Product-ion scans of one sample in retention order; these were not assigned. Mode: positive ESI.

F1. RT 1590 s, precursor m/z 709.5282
59.0481/42, 90.9766/58, 130.0662/49, 158.9616/63, 176.0643/39, 233.0403/35, 236.1417/41, 242.9229/40, 448.2974/37, 532.3788/34, 581.4659/36, 642.3505/51, 686.4640/37, 707.4567/35, 707.4781/44, 707.6287/51, 707.7256/48, 709.5283/999

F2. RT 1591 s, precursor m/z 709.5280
90.9773/38, 101.0722/56, 128.9533/56, 158.9652/50, 216.9262/31, 226.9486/25, 262.0675/36, 303.1774/34, 310.0161/28, 343.2003/29, 370.0898/28, 575.4133/30, 686.4603/29, 694.4144/63, 707.4431/27, 707.4896/66, 707.7260/37, 709.5300/999

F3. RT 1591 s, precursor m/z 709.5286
62.9808/23, 99.1161/40, 132.9960/44, 158.9641/32, 174.1268/37, 190.0643/29, 242.9236/24, 289.1358/28, 307.2733/24, 317.9251/23, 465.3837/29, 486.3622/30, 517.3922/25, 546.3425/32, 641.4774/24, 707.4848/41, 707.7225/38, 709.5301/999

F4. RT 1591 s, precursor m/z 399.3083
81.0175/148, 94.0263/183, 97.1047/61, 101.0713/68, 111.0035/37, 116.0563/50, 136.0730/79, 138.0804/65, 150.0894/61, 165.1122/100, 194.1148/103, 286.1578/55, 339.1904/48, 354.2032/48, 399.3075/999

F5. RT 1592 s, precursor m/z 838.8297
90.9768/999, 98.0968/66, 132.0828/69, 151.0495/49, 156.9552/109, 158.9641/297, 174.1255/54, 194.1173/52, 226.9513/908, 227.9585/69, 233.0098/52, 256.1115/74, 283.2978/74, 294.9391/293, 305.1682/49, 362.9284/255, 420.2236/54, 430.9143/283

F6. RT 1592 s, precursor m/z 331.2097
57.0322/43, 91.0535/67, 115.0533/62, 119.0857/55, 125.0469/40, 160.0746/54, 171.1031/137, 194.1149/45, 204.0193/43, 221.0356/35, 238.1602/59, 258.1274/35, 264.1985/50, 273.1382/31, 299.1577/111, 300.1643/50, 301.1659/60, 331.2120/999

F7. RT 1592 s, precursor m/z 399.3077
81.0185/124, 82.0192/67, 86.0979/82, 90.9777/62, 94.0259/92, 119.0859/88, 144.0818/75, 150.0875/111, 158.9641/64, 165.1165/77, 175.0191/82, 194.1136/109, 196.9782/66, 198.1277/69, 226.9541/69, 262.0808/64, 331.1878/71, 399.3079/999

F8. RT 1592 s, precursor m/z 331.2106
81.0693/81, 90.9756/51, 98.9854/103, 118.0600/51, 124.0850/71, 134.1022/61, 144.0819/77, 157.0879/75, 182.0955/146, 209.1205/107, 241.0924/79, 247.0978/53, 272.1337/55, 274.1510/57, 286.1408/65, 315.1849/75, 316.2111/65, 331.2116/999

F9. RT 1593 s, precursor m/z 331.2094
62.9805/45, 91.0524/74, 98.9852/63, 102.1264/96, 105.0440/60, 109.1024/62, 118.0652/62, 134.0351/87, 134.0954/44, 144.0802/58, 176.9887/69, 181.0896/60, 192.0984/78, 258.1267/47, 285.1383/112, 300.1455/92, 301.1703/114, 331.2110/999

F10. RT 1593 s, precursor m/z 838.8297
90.9768/999, 122.0962/63, 158.9611/65, 174.1333/94, 179.9998/71, 195.1492/75, 226.9527/919, 227.9560/75, 271.1519/69, 292.9347/84, 294.9398/80, 362.9254/493, 363.9310/82, 367.9245/76, 387.1991/69, 430.9143/170, 596.2665/69, 836.8022/67

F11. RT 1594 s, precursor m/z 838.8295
90.9766/817, 128.9551/81, 134.0954/69, 158.0978/77, 158.9655/154, 164.9216/69, 226.9526/999, 227.9608/113, 294.9377/89, 362.9250/413, 363.9295/91, 401.9454/77, 428.9055/95, 430.9159/369, 522.9864/71, 619.0743/83, 726.1464/73, 836.5753/93

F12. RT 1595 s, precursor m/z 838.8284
71.0857/75, 90.9767/999, 99.1181/57, 119.0075/55, 133.1005/67, 144.0801/75, 156.9556/76, 158.9653/148, 174.1315/67, 226.9514/800, 227.9554/81, 294.9384/112, 362.9289/267, 393.1991/67, 430.9097/146, 430.9475/59, 458.8437/65, 836.5826/72

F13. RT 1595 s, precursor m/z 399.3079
81.0196/79, 90.9757/48, 101.0693/100, 150.0881/72, 158.0958/47, 175.1317/42, 177.1266/45, 194.1153/50, 210.1095/48, 211.0581/58, 217.1041/50, 224.9440/48, 313.2109/57, 315.1614/38, 340.1866/48, 369.1890/52, 371.2504/53, 399.3079/999

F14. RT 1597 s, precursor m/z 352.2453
67.0531/45, 81.0181/999, 90.9761/67, 94.0266/195, 108.0422/202, 126.0511/64, 135.0787/62, 136.0788/38, 149.0200/45, 150.0886/177, 165.1126/171, 194.1165/452, 210.1088/96, 211.1195/38, 217.0814/49, 226.9539/47, 254.1820/49, 308.0740/39

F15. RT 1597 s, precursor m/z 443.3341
59.0682/59, 77.0041/59, 83.0835/110, 101.0700/63, 158.0963/37, 170.9708/39, 173.0181/48, 181.9474/41, 190.0952/39, 190.1664/31, 202.1276/44, 230.0995/45, 297.1475/44, 382.7996/31, 385.2253/39, 427.1971/28, 441.4378/42, 443.3328/999

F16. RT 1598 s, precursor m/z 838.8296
90.9761/999, 117.0606/75, 132.0070/120, 158.0940/85, 158.9654/213, 174.1288/168, 226.9521/961, 294.9391/330, 362.9286/390, 376.1534/110, 379.1806/110, 430.9126/315, 431.9131/80, 433.0845/115, 498.8985/83, 702.8569/90, 805.5909/80, 836.5872/83

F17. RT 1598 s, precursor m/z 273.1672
62.9283/87, 105.0547/112, 121.0503/94, 129.0528/59, 130.0660/46, 137.0240/97, 144.9844/140, 149.0605/84, 158.0618/56, 159.0678/140, 159.0814/138, 160.0734/181, 162.0559/110, 172.9893/173, 186.0931/71, 273.1684/999

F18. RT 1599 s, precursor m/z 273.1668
64.9258/30, 80.9464/67, 104.0712/60, 116.0492/75, 117.0589/46, 118.9694/37, 123.1146/34, 158.0748/75, 159.0673/98, 160.0708/48, 172.0769/101, 172.9859/34, 173.0787/37, 176.9824/62, 184.2075/64, 193.1193/44, 227.0295/76, 273.1665/999

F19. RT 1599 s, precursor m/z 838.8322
90.9778/999, 101.0773/97, 132.0776/82, 145.0879/95, 158.9656/286, 214.1588/73, 226.9523/935, 259.1273/80, 278.0434/69, 292.9248/111, 355.2424/71, 362.9243/257, 430.9143/562, 498.8983/175, 559.2996/80, 738.9958/86, 803.6882/82, 836.7912/97

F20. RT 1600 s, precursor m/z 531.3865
90.9764/123, 158.9622/28, 186.1230/60, 189.1042/41, 204.0838/37, 239.1668/40, 251.1721/39, 287.1006/34, 296.2376/33, 329.0589/40, 330.2226/31, 381.3313/34, 434.3737/48, 467.2993/32, 500.4226/42, 515.3018/34, 529.4520/28, 531.3862/999

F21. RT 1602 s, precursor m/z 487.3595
81.0186/139, 90.9781/149, 108.0417/46, 134.0985/74, 143.0828/53, 158.9622/59, 184.1167/48, 194.1155/359, 216.9206/65, 217.0051/56, 221.1149/50, 226.9514/125, 247.1796/59, 248.1405/46, 306.2424/56, 327.2415/71, 414.2791/49, 487.3596/999

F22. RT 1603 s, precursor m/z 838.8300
90.9766/989, 91.9786/87, 156.9567/77, 158.9653/223, 159.9693/71, 175.1256/81, 190.1055/83, 226.9510/999, 227.9574/140, 281.1596/87, 362.9272/560, 405.0143/75, 430.9135/248, 477.5655/81, 590.3960/87, 720.4960/71, 744.8336/71, 836.7916/75

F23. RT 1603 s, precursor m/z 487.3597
80.9479/97, 81.0179/325, 90.9776/59, 146.1053/45, 158.9685/43, 159.0239/47, 160.0691/58, 164.1051/54, 165.1192/113, 194.1159/150, 206.0828/47, 214.0072/63, 224.1410/50, 226.9525/71, 342.0215/50, 373.2621/46, 485.3941/55, 487.3608/999

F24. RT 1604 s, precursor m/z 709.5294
59.0589/52, 83.0839/40, 86.1039/41, 90.9772/48, 101.0983/44, 132.9863/40, 140.0307/39, 186.9942/48, 226.9520/57, 263.1674/46, 386.2832/45, 429.2841/44, 436.9355/34, 447.3016/29, 494.4733/36, 678.4479/31, 699.5172/41, 709.5300/999

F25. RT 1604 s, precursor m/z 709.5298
139.0753/63, 150.9968/69, 196.1347/62, 203.0656/45, 232.0891/45, 332.2100/48, 342.2969/42, 347.2473/40, 435.1023/51, 511.9449/40, 594.8453/40, 609.4996/69, 689.3450/45, 707.4892/83, 707.7120/74, 707.7294/103, 708.0005/54, 709.5275/999

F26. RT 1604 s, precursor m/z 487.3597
81.0187/41, 82.0219/34, 90.9774/67, 149.0166/42, 158.9665/53, 165.1098/91, 169.0319/32, 176.1413/41, 194.1151/154, 205.0946/32, 216.1128/36, 216.1286/36, 226.9574/47, 248.1461/38, 352.2444/37, 402.3096/33, 443.3246/40, 487.3598/999

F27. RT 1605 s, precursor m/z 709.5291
86.0983/61, 90.9761/85, 119.0981/45, 132.9889/39, 158.9647/64, 174.1241/80, 190.0585/56, 203.0302/35, 205.1055/45, 211.2449/32, 226.9516/32, 232.0633/44, 242.9260/44, 369.1612/32, 674.5068/50, 707.6184/35, 707.7156/41, 709.5303/999

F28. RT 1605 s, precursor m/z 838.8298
90.9764/999, 105.0710/55, 113.1333/46, 148.1124/68, 158.9656/259, 194.9941/46, 198.0616/49, 226.9520/784, 243.1060/70, 265.9631/49, 294.9424/145, 362.9298/278, 430.9137/238, 469.3340/49, 498.8994/67, 609.4650/50, 794.8589/60, 805.7233/50

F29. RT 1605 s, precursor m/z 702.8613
89.0593/34, 90.9765/395, 128.9535/29, 137.0079/32, 157.0872/29, 158.9649/242, 189.0985/35, 222.0437/39, 226.9517/999, 239.1619/36, 265.9656/36, 294.9398/75, 295.9453/40, 362.9295/71, 369.3303/35, 491.2622/30, 700.5870/49, 700.6661/53

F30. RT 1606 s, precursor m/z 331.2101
99.0806/76, 134.1014/103, 136.0985/53, 143.0737/62, 144.0834/73, 151.0761/57, 158.0997/69, 171.1029/103, 172.1289/62, 181.1003/83, 182.0972/76, 209.1156/60, 213.1100/71, 272.1301/62, 273.1656/64, 299.1534/154, 315.1863/53, 331.2091/999

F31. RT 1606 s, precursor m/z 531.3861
90.9763/131, 102.0771/37, 134.0938/37, 158.9628/43, 189.1114/45, 191.0297/48, 202.1603/37, 209.1106/73, 222.1254/43, 224.0634/44, 261.1093/40, 262.1587/37, 277.1773/46, 295.2296/37, 330.1857/38, 376.2983/44, 529.4619/61, 531.3859/999

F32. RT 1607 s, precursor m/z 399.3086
68.0488/46, 81.0178/257, 82.0202/102, 90.9762/96, 103.0124/62, 111.0394/80, 129.9891/56, 146.0945/70, 158.9625/76, 161.0713/46, 164.1068/86, 190.0650/48, 194.1025/66, 209.1139/68, 213.1102/68, 282.1326/52, 330.0605/48, 399.3065/999

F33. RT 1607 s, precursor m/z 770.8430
56.0486/61, 70.0644/72, 71.0864/55, 90.9764/810, 158.9636/70, 174.1249/75, 179.0013/112, 180.0037/56, 208.1169/56, 226.9511/999, 227.9573/120, 294.9366/190, 362.9266/233, 365.0179/59, 768.4831/84, 768.5607/117, 768.7369/100, 769.0781/111

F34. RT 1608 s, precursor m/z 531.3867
81.0704/53, 145.0243/46, 154.0649/50, 156.0809/56, 156.9576/56, 158.9630/106, 185.1174/46, 189.0997/52, 191.0729/46, 205.0829/46, 214.1586/52, 226.9516/82, 254.1913/78, 265.1797/82, 327.0801/53, 475.4135/49, 512.3383/57, 531.3881/999

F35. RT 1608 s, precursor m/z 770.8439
67.0142/44, 90.9765/693, 158.9638/268, 164.9873/62, 165.1089/40, 194.1140/64, 217.0588/47, 226.9514/999, 293.9313/48, 294.9416/42, 362.9264/181, 392.3294/41, 421.2430/39, 430.9098/64, 768.5626/131, 768.7293/62, 768.8429/48, 769.0649/156

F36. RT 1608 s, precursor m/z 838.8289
59.0493/61, 90.9766/999, 111.1189/53, 140.0654/61, 156.9540/147, 158.9633/193, 174.1271/46, 198.9596/46, 224.9459/81, 226.9518/759, 227.9556/46, 294.9388/66, 341.2022/71, 362.9262/420, 430.2138/43, 430.9161/190, 622.4171/45, 804.5856/50

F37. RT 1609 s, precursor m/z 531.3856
62.9806/70, 90.9768/82, 109.0998/57, 134.0975/46, 143.0738/81, 158.9645/102, 161.1236/50, 171.0903/49, 174.1266/103, 226.9501/147, 243.1656/58, 249.1573/51, 250.1565/88, 348.2716/56, 414.3141/49, 446.3685/49, 529.4318/67, 531.3867/999

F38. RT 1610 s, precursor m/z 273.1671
77.0041/83, 95.0854/90, 99.0786/57, 103.9574/76, 120.0473/74, 130.0672/36, 137.0957/55, 146.0619/95, 158.9626/40, 159.0319/66, 159.0677/133, 162.0518/59, 172.0755/251, 201.1118/71, 230.1378/57, 273.1667/999

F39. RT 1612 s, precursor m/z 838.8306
89.0578/77, 90.9765/999, 115.0751/67, 156.9532/113, 158.0961/77, 158.9649/245, 162.0499/150, 175.1341/101, 210.8912/121, 212.1433/103, 216.1353/75, 226.9526/896, 308.1429/91, 313.1685/117, 362.9265/386, 401.2010/69, 430.9136/338, 836.7834/81

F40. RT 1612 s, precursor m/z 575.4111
69.0690/91, 132.0849/73, 188.1445/72, 210.1273/72, 223.1386/68, 279.1057/81, 280.2041/124, 306.2245/66, 309.1527/77, 404.3141/72, 439.3925/66, 462.4091/73, 510.4109/68, 537.4412/85, 557.4883/68, 559.2318/72, 573.5297/87, 575.4107/999

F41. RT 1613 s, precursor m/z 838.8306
57.0713/86, 59.0475/60, 90.9767/999, 157.1026/57, 158.9640/277, 176.1164/71, 185.0555/59, 214.1614/62, 226.9526/634, 249.1494/71, 294.9393/200, 362.9267/349, 385.1721/64, 387.1884/78, 430.9157/194, 444.1462/64, 694.9689/59, 836.7929/78

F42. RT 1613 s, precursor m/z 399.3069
81.0188/293, 85.0645/63, 90.9778/75, 94.0263/78, 101.0757/38, 103.0167/54, 109.0500/40, 145.0988/37, 156.9513/32, 181.0988/45, 185.1232/71, 197.1183/55, 199.1300/32, 217.1040/45, 265.1086/32, 265.1314/58, 313.1726/38, 399.3094/999

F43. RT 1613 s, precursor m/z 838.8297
90.9768/999, 122.0956/78, 137.1375/58, 142.1005/60, 156.9546/86, 158.9660/153, 226.9519/995, 227.9570/74, 238.1614/67, 247.0966/67, 292.9253/60, 294.9421/84, 362.9258/428, 388.1924/65, 393.2987/80, 430.9122/203, 446.7987/58, 603.2881/63

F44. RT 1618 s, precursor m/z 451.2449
81.0169/118, 89.0613/204, 90.9746/124, 122.0942/149, 124.0863/124, 148.9267/121, 155.1424/118, 160.1084/118, 185.1193/190, 192.0273/100, 199.1281/114, 217.1140/128, 269.1193/107, 383.1830/131, 387.1559/107, 393.3348/118, 436.2217/128, 451.2464/999

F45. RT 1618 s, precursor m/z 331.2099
60.0796/62, 73.0280/114, 99.9904/62, 132.0795/70, 134.0976/63, 143.0681/72, 156.0824/55, 158.0949/129, 170.0936/107, 174.1292/63, 194.1150/107, 231.1023/73, 283.1261/59, 286.1399/60, 299.1571/83, 301.1682/65, 315.1851/122, 331.2109/999

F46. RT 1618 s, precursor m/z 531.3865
57.0694/66, 90.9749/68, 101.0728/87, 121.1033/55, 133.0811/62, 156.0788/66, 158.9664/74, 172.1105/48, 174.1276/48, 198.1337/66, 213.1482/48, 224.1441/48, 226.1609/48, 226.9539/50, 230.1856/48, 234.1303/59, 292.2027/49, 531.3864/999

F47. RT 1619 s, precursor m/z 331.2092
157.0849/52, 158.0937/78, 170.0931/69, 184.1105/176, 185.1148/128, 195.0993/46, 199.1213/40, 203.0643/73, 211.1380/50, 231.1070/69, 240.2759/55, 257.1533/73, 265.1744/65, 285.0177/40, 286.1461/99, 299.1576/48, 316.1916/55, 331.2092/999

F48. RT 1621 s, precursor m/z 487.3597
81.0178/119, 88.1116/40, 90.9772/32, 121.0887/24, 122.0610/30, 162.1258/37, 165.1140/78, 194.1152/180, 210.1139/24, 211.1147/25, 216.9230/33, 226.9522/60, 227.9487/34, 274.2563/32, 306.2180/25, 385.1735/30, 429.7997/33, 487.3596/999

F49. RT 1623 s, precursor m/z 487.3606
80.9466/48, 81.0184/67, 90.9776/81, 94.0255/93, 107.0728/49, 148.9819/44, 158.9653/142, 164.1049/86, 165.1148/62, 194.1145/314, 217.0057/45, 222.1449/46, 226.9514/54, 283.0888/45, 308.2302/45, 428.1996/49, 485.4099/52, 487.3586/999

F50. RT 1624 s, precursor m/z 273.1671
85.0411/66, 89.9389/51, 90.9761/46, 100.0767/48, 100.1141/72, 105.0455/51, 117.0580/38, 120.0433/42, 135.0047/59, 155.1135/56, 158.0606/22, 159.0697/146, 164.9207/48, 172.0771/165, 173.0777/56, 185.0686/69, 216.1339/55, 273.1674/999

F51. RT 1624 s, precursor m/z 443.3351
77.0397/60, 125.0981/32, 132.1006/28, 150.1241/40, 158.9650/58, 173.0168/38, 174.1333/53, 189.1148/28, 231.0937/21, 239.0263/40, 244.1332/32, 244.2046/56, 303.2793/36, 311.2620/50, 316.2970/28, 328.2066/33, 375.3236/24, 443.3340/999

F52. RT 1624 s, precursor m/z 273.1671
128.0473/34, 133.1027/78, 133.1404/27, 134.0264/38, 159.0690/174, 160.0700/105, 172.0743/175, 183.0694/59, 213.1078/46, 227.0266/65, 273.1672/999

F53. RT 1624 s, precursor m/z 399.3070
55.0543/114, 81.0174/133, 90.9767/102, 94.0255/148, 104.9911/70, 130.1250/104, 141.0762/53, 146.0974/59, 158.9662/74, 165.1145/97, 172.1107/85, 184.1098/78, 192.1004/127, 195.1167/66, 200.1403/66, 236.1243/57, 277.1667/83, 399.3077/999

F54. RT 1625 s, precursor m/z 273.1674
68.0601/93, 92.0492/48, 92.0612/79, 132.0542/57, 148.9779/60, 158.0590/43, 159.0672/215, 163.0905/67, 172.0771/69, 173.0783/46, 186.0910/41, 202.1125/26, 219.1030/24, 273.1673/999

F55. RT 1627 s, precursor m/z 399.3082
59.0599/60, 81.0186/186, 82.0215/67, 94.0263/58, 101.0731/56, 102.1289/103, 123.0234/47, 150.0886/83, 153.0420/67, 156.9570/83, 165.1101/49, 172.1069/67, 194.1137/126, 210.1079/50, 237.1252/52, 259.0926/65, 345.1444/52, 399.3074/999

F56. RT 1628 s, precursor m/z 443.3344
79.0554/120, 85.0642/84, 101.0700/75, 105.0438/62, 156.9530/62, 172.0363/33, 173.1214/67, 174.1266/60, 190.0674/62, 216.0854/40, 240.9270/48, 259.2259/52, 271.1153/29, 339.1877/33, 345.2352/32, 377.2631/51, 412.2913/32, 443.3344/999

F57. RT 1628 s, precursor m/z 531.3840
90.9771/59, 137.0204/61, 151.0973/66, 158.9624/139, 173.1188/57, 198.1255/77, 204.1756/63, 236.1431/66, 237.1491/79, 238.1599/71, 265.1261/66, 302.1911/66, 318.2236/54, 488.3982/80, 502.4315/59, 529.4523/57, 529.4675/59, 531.3856/999

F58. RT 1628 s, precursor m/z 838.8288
90.9761/999, 91.9811/110, 101.1045/67, 158.9636/310, 164.1115/71, 226.9516/687, 289.1388/73, 294.9393/170, 295.9407/69, 362.9251/569, 363.9320/67, 373.1714/92, 387.1863/77, 430.9158/215, 433.1509/64, 836.6743/88, 836.8011/122, 837.0734/62

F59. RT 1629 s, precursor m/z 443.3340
90.9767/91, 94.0679/93, 99.1181/71, 148.1142/87, 189.1062/69, 196.1137/69, 202.1589/56, 204.0854/83, 232.1085/66, 252.0022/39, 288.1742/62, 320.2365/42, 330.1104/64, 343.7280/98, 379.2165/73, 401.0688/73, 441.4177/39, 443.3325/999

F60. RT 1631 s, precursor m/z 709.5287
90.9762/36, 134.0173/46, 162.0537/32, 175.1293/34, 189.0485/55, 190.1553/34, 207.0675/40, 318.1176/37, 322.0593/65, 381.1909/41, 486.4107/41, 636.5445/43, 641.5200/41, 686.8079/49, 707.4907/47, 707.6284/73, 707.9635/52, 709.5305/999

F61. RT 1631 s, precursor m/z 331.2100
46.0637/80, 98.9856/55, 109.0665/67, 118.0654/49, 131.0133/87, 145.0894/60, 171.1044/188, 184.1127/49, 194.1132/82, 195.1027/44, 217.0904/89, 246.1355/47, 265.1024/49, 268.0995/71, 285.1408/44, 300.1622/46, 301.1815/46, 331.2111/999

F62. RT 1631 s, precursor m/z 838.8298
60.0433/100, 81.0691/88, 90.9770/798, 156.9555/93, 158.0987/68, 158.9636/190, 174.1269/70, 198.1277/75, 226.9511/999, 294.9358/276, 347.1216/91, 362.9303/217, 363.9240/140, 430.9130/514, 499.9836/68, 519.3123/79, 815.5857/70, 836.5872/79

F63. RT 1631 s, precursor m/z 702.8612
86.0951/42, 90.9766/815, 98.0954/46, 102.1348/37, 133.0857/52, 158.9634/107, 173.1193/47, 224.9471/44, 226.9511/999, 228.9543/51, 292.9310/60, 294.9378/108, 310.2540/39, 362.9222/122, 493.4904/37, 700.4940/39, 700.5688/46, 700.6674/81

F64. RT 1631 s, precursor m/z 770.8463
81.0677/39, 90.9767/522, 158.9639/142, 164.9869/76, 165.1190/55, 179.0051/44, 194.1158/46, 226.9509/999, 258.1506/43, 292.9298/51, 361.1241/42, 362.9277/78, 382.1926/43, 550.2483/55, 740.7032/48, 768.5699/90, 768.7286/94, 769.0717/127

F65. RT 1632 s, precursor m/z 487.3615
80.9507/65, 81.0179/68, 101.0710/40, 156.9555/48, 165.1155/74, 172.1143/52, 184.1117/48, 194.1131/287, 198.0915/50, 206.1034/59, 208.0950/50, 208.1107/45, 216.9224/43, 217.0111/43, 248.1443/58, 264.1702/45, 376.2981/41, 487.3595/999

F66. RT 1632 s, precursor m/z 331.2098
79.0543/52, 90.9771/45, 98.9866/61, 128.9517/54, 134.1007/55, 158.0954/156, 159.0973/44, 167.0316/46, 184.1108/103, 209.1134/51, 216.0834/46, 219.0560/73, 229.1122/40, 246.1317/45, 258.1307/82, 259.1249/72, 287.1519/132, 331.2109/999

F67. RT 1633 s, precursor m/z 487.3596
80.9506/40, 89.0581/41, 90.9759/76, 95.0339/45, 102.0725/49, 122.9615/53, 158.9649/148, 165.1130/149, 194.1139/54, 210.1087/110, 215.0859/39, 216.9197/72, 217.0049/43, 217.1049/58, 260.1425/63, 463.3604/38, 485.3993/43, 487.3599/999

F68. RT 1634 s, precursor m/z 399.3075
74.0969/82, 81.0188/352, 90.9762/139, 94.0254/43, 102.0329/39, 111.0070/53, 138.0586/65, 160.1145/55, 194.1153/51, 199.0769/70, 210.1099/43, 238.1040/49, 263.1569/80, 263.9534/61, 297.2819/51, 343.2197/51, 373.3250/84, 399.3079/999

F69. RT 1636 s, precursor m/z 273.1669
62.9272/58, 109.0664/97, 118.0635/46, 131.9619/80, 159.0674/97, 160.0692/89, 162.9910/67, 172.0739/180, 172.9866/52, 177.1279/58, 190.9947/48, 256.1094/35, 273.1664/999

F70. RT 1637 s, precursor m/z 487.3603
80.9480/75, 81.0161/36, 90.9751/69, 135.0282/46, 150.0901/49, 157.0219/62, 158.9650/96, 165.1125/143, 189.1040/40, 190.1037/46, 194.1152/108, 210.1080/77, 216.9223/49, 226.9495/38, 240.1738/51, 248.1468/39, 332.2381/39, 487.3604/999

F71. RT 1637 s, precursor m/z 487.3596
59.0601/88, 81.0173/115, 102.1311/55, 122.0579/69, 150.0889/89, 158.9642/70, 164.1035/52, 165.1140/134, 178.1245/46, 192.1018/78, 194.1151/97, 205.0904/50, 213.1510/48, 250.1550/78, 251.1655/56, 314.1892/55, 353.1623/48, 487.3608/999

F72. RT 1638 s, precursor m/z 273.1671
62.9297/58, 78.0461/67, 91.0533/47, 120.0446/34, 121.9674/41, 130.0671/67, 131.0687/48, 135.1181/24, 145.0558/40, 149.9684/80, 159.0682/140, 172.0761/38, 173.0814/73, 180.0809/48, 211.1328/66, 273.1666/999

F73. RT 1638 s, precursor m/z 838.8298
57.0716/114, 90.9765/999, 92.9928/49, 99.0790/47, 156.9584/73, 158.9651/298, 161.0198/65, 173.1068/73, 187.1332/52, 226.9514/890, 294.9373/172, 296.9448/65, 362.9251/487, 370.1465/54, 430.9136/327, 445.2725/62, 749.9980/57, 836.5709/93

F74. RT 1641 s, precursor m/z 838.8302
90.9763/999, 99.0816/52, 120.0025/58, 158.0955/66, 158.9637/251, 172.0387/46, 189.0596/57, 226.9517/780, 227.1312/48, 231.1016/71, 273.1191/52, 292.9305/66, 294.9385/70, 362.9266/316, 430.9131/467, 496.8885/52, 520.8492/52, 566.8881/91

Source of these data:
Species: Pseudomonas aeruginosa
MS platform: timsTOF Pro
Time: grown to OD600 about 2
Strain: isolate ZG8038581181
Extract: methanol
Method: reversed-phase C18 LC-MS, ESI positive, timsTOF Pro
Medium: LB medium
Material: bacterial cell pellet
Project: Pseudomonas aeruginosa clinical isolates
